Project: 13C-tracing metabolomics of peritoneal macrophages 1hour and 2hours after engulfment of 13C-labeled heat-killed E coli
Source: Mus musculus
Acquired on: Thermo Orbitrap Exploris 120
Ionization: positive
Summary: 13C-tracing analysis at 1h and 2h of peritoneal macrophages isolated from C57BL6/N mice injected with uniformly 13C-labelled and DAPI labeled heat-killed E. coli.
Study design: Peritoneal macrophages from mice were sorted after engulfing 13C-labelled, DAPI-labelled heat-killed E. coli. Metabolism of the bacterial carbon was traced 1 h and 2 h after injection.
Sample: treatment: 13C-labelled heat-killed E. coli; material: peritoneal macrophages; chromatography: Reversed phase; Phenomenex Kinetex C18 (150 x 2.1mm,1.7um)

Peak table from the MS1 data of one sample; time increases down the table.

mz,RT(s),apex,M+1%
722.507,146,6.3e4,-
87.055,146,5.7e4,-
112.095,146,5.4e4,-
807.070,146,1.6e5,-
174.128,146,1.6e5,-
546.355,146,7.3e4,-
821.530,146,5.5e4,-
678.479,146,9.4e4,-
460.280,147,3.7e5,22
634.453,147,1.3e5,31
674.505,147,1.1e5,-
112.520,147,1.2e5,-
482.262,147,7.8e4,-
811.072,147,5.9e4,-
805.555,147,1.1e6,-
630.479,147,1.6e5,34
590.427,147,1.6e5,33
302.215,147,1.2e5,-
860.614,147,5.7e4,-
586.453,147,2.3e5,31
546.400,147,2.0e5,32
496.340,148,7.1e5,25
214.217,148,7.9e4,-
551.356,148,7.8e4,-
547.382,148,6.9e4,-
591.408,148,6.6e4,-
518.322,148,2.0e5,22
542.427,148,1.9e5,36
507.329,148,1.4e5,26
164.118,148,9.3e4,-
222.171,148,8.2e4,-
138.103,148,4.6e5,-
99.092,148,4.1e5,-
136.087,148,3.5e5,-
125.107,148,2.1e5,-
463.303,148,1.8e5,-
142.134,148,1.5e5,-
172.133,148,1.4e5,-
139.098,148,1.3e5,-
129.122,148,9.5e4,-
119.082,148,9.1e4,-
117.066,148,7.1e4,-
130.134,148,7.1e4,-
169.108,148,6.9e4,-
112.095,148,6.8e4,-
134.071,148,6.6e4,-
188.128,148,6.6e4,-
127.123,148,6.4e4,-
171.160,148,6.2e4,-
129.102,148,5.8e4,-
170.092,148,5.8e4,-
498.400,148,2.4e5,25
502.374,148,1.9e5,30
419.277,148,1.8e5,32
458.348,148,1.5e5,29
503.356,148,8.8e4,-
485.290,148,7.8e4,-
572.372,148,5.4e4,-
507.272,149,1.9e5,33
530.348,149,1.7e5,30
454.374,149,1.4e5,-
502.317,149,1.4e5,-
817.560,149,1.3e5,-
459.330,149,1.1e5,-
414.321,149,1.1e5,-
375.251,149,7.0e4,-
531.860,149,6.2e4,-
190.135,149,2.0e5,-
529.383,149,7.2e4,-
410.348,149,6.8e4,-
820.584,149,6.2e4,-
176.106,150,7.8e4,-
371.277,150,7.5e4,-
309.326,150,5.6e4,-
228.232,150,3.5e5,15
765.556,150,2.4e5,-
327.251,150,2.1e5,21
872.539,150,1.9e5,-
305.269,150,8.0e4,-
507.369,150,7.7e4,102
487.834,150,7.3e4,53
509.847,150,6.1e4,-
337.144,150,5.5e4,-
464.314,150,8.6e5,24
754.537,150,2.6e5,43
486.296,150,1.6e5,25
738.544,150,1.4e5,-
485.113,150,1.2e5,-
485.356,150,1.2e5,60
818.061,150,1.0e5,-
110.522,150,9.2e4,-
383.101,150,8.9e4,-
463.131,150,8.7e4,-
322.295,150,7.9e4,-
624.443,150,7.6e4,-
781.594,150,6.5e4,-
898.555,150,6.1e4,-
480.157,150,5.9e4,-
463.343,150,8.8e4,-
767.071,150,6.9e4,-
747.575,150,5.6e4,-
602.429,151,8.3e4,-
283.224,151,9.0e4,-
465.821,151,7.9e4,88
112.520,151,1.4e5,-
726.059,151,1.0e5,-
580.417,151,8.6e4,44
443.807,151,7.4e4,62
110.522,151,9.8e4,-
558.403,152,9.5e4,61
101.071,152,8.2e5,-
101.035,152,6.3e5,-
86.080,152,1.5e5,-
100.063,152,7.6e4,-
108.056,152,5.9e4,-
110.071,152,9.7e5,5
111.092,152,7.3e5,-
113.107,152,3.4e5,-
378.321,152,1.4e5,-
536.390,152,1.0e5,-
254.248,153,4.8e5,19
766.058,153,1.4e5,-
779.067,153,8.6e4,-
538.868,153,7.0e4,-
100.059,153,6.6e4,-
830.568,153,8.3e5,50
89.843,153,1.1e5,-
80.618,153,1.1e5,-
514.377,153,1.0e5,59
560.881,153,6.4e4,-
397.333,153,6.1e4,-
836.670,153,5.6e4,-
522.356,153,2.7e5,33
873.543,153,1.0e5,-
294.939,153,6.7e4,-
703.614,153,5.7e4,-
544.338,153,8.1e4,-
688.521,154,8.5e4,-
112.520,154,1.3e5,-
764.524,154,5.7e4,-
202.135,155,2.4e5,-
644.495,155,1.3e5,39
110.522,155,9.3e4,-
429.261,155,1.1e5,-
407.278,155,8.6e4,-
558.905,155,7.1e4,-
755.575,155,6.2e4,-
532.412,155,5.6e4,-
88.112,155,9.2e5,-
146.980,155,7.4e5,-
600.469,155,1.9e5,30
406.840,155,6.5e4,-
605.424,155,6.2e4,-
112.520,156,1.1e5,-
556.442,156,2.7e5,30
778.062,156,1.0e5,-
536.892,156,8.0e4,-
561.398,156,7.9e4,-
172.115,156,6.8e4,-
415.043,156,6.3e4,-
353.121,156,6.1e4,-
448.338,156,5.8e4,-
336.326,156,5.3e4,-
516.854,156,7.6e4,-
87.092,157,1.1e6,-
128.118,157,8.9e5,-
574.317,157,3.4e5,28
512.416,157,2.4e5,30
599.312,157,1.3e5,32
517.371,157,9.8e4,-
548.301,157,1.1e6,35
531.274,157,8.2e5,39
553.256,157,8.1e5,36
569.230,157,1.3e5,-
661.349,157,8.0e4,-
126.103,157,9.9e5,-
112.087,157,7.7e5,-
468.390,157,3.0e5,22
473.345,157,2.2e5,-
112.520,157,1.4e5,-
793.543,157,9.9e4,-
482.324,157,9.9e4,-
492.364,157,9.6e4,60
494.842,157,8.1e4,-
171.160,157,6.0e4,-
153.139,157,1.2e6,-
388.394,157,1.7e5,39
316.231,157,1.6e5,-
397.333,157,5.3e4,-
429.319,158,2.4e5,-
424.363,158,2.0e5,-
263.237,158,1.7e5,-
472.828,158,7.9e4,-
382.441,158,7.4e4,-
385.293,158,1.6e5,-
380.337,158,1.1e5,-
110.522,158,1.1e5,-
586.309,158,6.3e4,-
741.527,158,2.6e5,-
204.124,158,1.0e5,-
470.350,158,7.9e4,60
703.615,158,6.2e4,-
518.322,158,1.2e6,27
111.092,158,1.1e6,-
101.071,158,1.1e6,-
112.087,158,9.0e5,-
163.098,158,5.9e5,-
101.035,158,5.8e5,-
123.079,158,5.8e5,-
151.098,158,5.3e5,-
122.071,158,5.1e5,-
140.082,158,4.8e5,-
99.092,158,4.6e5,-
138.103,158,4.2e5,-
167.129,158,4.1e5,-
155.129,158,3.8e5,-
113.108,158,3.6e5,-
136.087,158,3.3e5,-
74.060,158,3.2e5,-
114.103,158,2.6e5,-
140.118,158,2.5e5,-
101.108,158,2.5e5,-
152.118,158,2.4e5,-
192.124,158,2.3e5,-
115.050,158,2.3e5,-
98.072,158,2.2e5,-
95.061,158,2.2e5,-
125.107,158,2.2e5,-
109.076,158,1.9e5,-
115.087,158,1.7e5,-
131.082,158,1.6e5,-
138.066,158,1.6e5,-
142.098,158,1.5e5,-
129.066,158,1.5e5,-
70.065,158,1.5e5,-
137.082,158,1.4e5,-
103.087,158,1.4e5,-
72.081,158,1.3e5,-
196.156,158,1.2e5,-
762.505,158,1.2e5,37
96.068,158,1.2e5,-
148.087,158,1.2e5,-
450.815,158,1.1e5,-
242.248,158,7.9e4,-
139.123,158,7.0e4,-
210.171,158,6.7e4,-
100.063,158,6.5e4,-
183.160,158,6.4e4,-
135.079,158,6.3e4,-
219.135,158,6.0e4,-
401.762,158,6.0e4,-
86.097,158,5.4e4,-
341.266,159,1.8e5,-
107.061,159,1.4e5,-
86.080,159,1.3e5,-
76.039,159,1.2e5,-
336.311,159,1.1e5,-
311.164,159,9.9e4,-
759.589,159,9.3e4,-
96.056,159,8.3e4,-
756.577,159,8.3e4,-
121.064,159,7.8e4,-
448.338,159,7.7e4,-
352.321,159,7.7e4,-
319.284,159,7.5e4,-
429.261,159,6.1e4,-
757.580,159,8.3e4,-
374.303,159,5.8e4,-
282.270,159,5.7e4,-
498.346,160,1.9e5,-
703.612,160,5.5e4,-
772.585,160,5.3e4,-
840.575,160,5.3e4,-
297.240,160,2.0e5,-
300.290,160,1.6e5,-
110.522,160,1.4e5,-
703.543,160,6.9e4,-
740.523,161,5.1e5,-
111.522,161,4.7e5,-
703.535,161,5.7e4,-
112.520,161,1.9e5,-
726.543,161,1.4e5,55
771.563,162,1.1e5,-
114.017,162,9.8e4,-
412.740,162,7.6e4,-
790.537,162,8.3e5,47
87.092,163,9.7e5,4
110.071,163,9.0e5,-
112.087,163,6.4e5,-
216.151,163,5.9e4,-
144.113,163,5.9e4,-
115.123,163,5.3e4,-
164.101,163,6.9e4,-
231.135,163,5.9e4,-
110.522,163,9.7e4,-
812.518,163,1.7e5,-
522.356,164,7.8e5,30
748.528,164,4.4e5,-
85.395,164,2.5e5,-
544.338,164,2.3e5,28
394.353,164,1.1e5,-
85.507,164,1.0e5,-
224.988,164,6.4e4,-
836.544,164,6.3e4,-
99.512,164,6.6e5,-
186.981,164,5.3e5,-
90.507,164,4.3e5,-
113.017,164,2.8e5,-
820.623,164,8.9e4,-
399.308,164,9.8e4,-
112.520,164,1.9e5,-
658.511,164,1.0e5,-
787.668,164,6.9e4,-
350.326,164,6.9e4,-
367.336,165,1.2e5,-
521.385,165,7.0e4,-
357.301,165,6.0e4,-
368.262,165,5.6e4,-
821.625,165,5.4e4,-
504.306,165,2.3e5,24
614.484,165,1.3e5,45
770.512,165,1.1e5,-
703.544,165,8.0e4,-
523.862,165,7.0e4,92
537.368,165,6.6e4,-
575.413,166,6.5e4,-
501.849,166,6.4e4,-
570.458,166,2.0e5,36
327.196,166,8.0e4,-
516.416,166,4.2e5,-
560.471,166,3.9e5,-
100.510,166,2.2e5,-
749.531,166,2.1e5,-
412.242,166,5.4e4,-
526.432,166,2.7e5,28
112.520,166,1.7e5,-
531.388,166,8.7e4,-
371.101,166,8.4e4,-
813.522,166,7.4e4,-
477.358,166,6.4e4,-
819.607,166,5.6e4,-
123.079,167,4.7e5,-
554.176,167,2.4e5,40
559.132,167,1.4e5,38
114.074,167,1.0e5,-
100.063,167,8.1e4,-
205.017,167,7.1e4,-
100.059,167,6.4e4,-
133.530,167,6.3e4,-
540.405,167,5.8e4,-
540.394,167,1.4e5,-
703.477,167,1.1e5,-
400.266,167,6.8e4,-
553.369,167,3.9e5,31
482.405,167,2.4e5,29
487.361,167,1.6e5,33
110.522,167,1.4e5,-
411.740,167,8.7e4,-
361.234,167,8.5e4,-
443.334,168,2.3e5,22
438.379,168,1.9e5,31
97.076,168,1.0e6,-
101.035,168,4.1e5,-
122.071,168,4.1e5,-
99.092,168,4.1e5,-
103.087,168,1.4e5,-
137.082,168,1.2e5,-
119.082,168,8.7e4,-
130.134,168,8.0e4,-
127.106,168,6.6e4,-
169.108,168,6.0e4,-
130.098,168,5.9e4,-
154.117,168,5.6e4,-
539.402,168,5.0e5,-
766.539,168,2.5e5,51
399.308,168,1.1e5,-
142.991,168,7.0e4,-
297.290,169,3.4e5,29
539.391,169,3.4e5,-
533.443,169,4.7e5,-
396.456,169,1.2e5,30
517.420,169,7.0e4,-
534.435,169,5.9e4,-
141.983,169,1.9e5,-
132.035,169,1.1e5,-
210.171,169,7.1e4,-
184.002,169,7.0e4,-
333.300,169,6.9e4,-
765.556,169,6.5e4,63
771.514,169,5.8e4,-
330.246,170,5.9e5,18
355.282,170,1.7e5,-
115.964,170,6.3e4,-
778.566,170,7.0e4,-
183.160,170,7.7e4,-
219.135,170,5.8e4,-
561.474,170,1.5e5,-
140.996,170,1.3e5,-
112.520,171,1.7e5,-
165.991,171,1.1e5,-
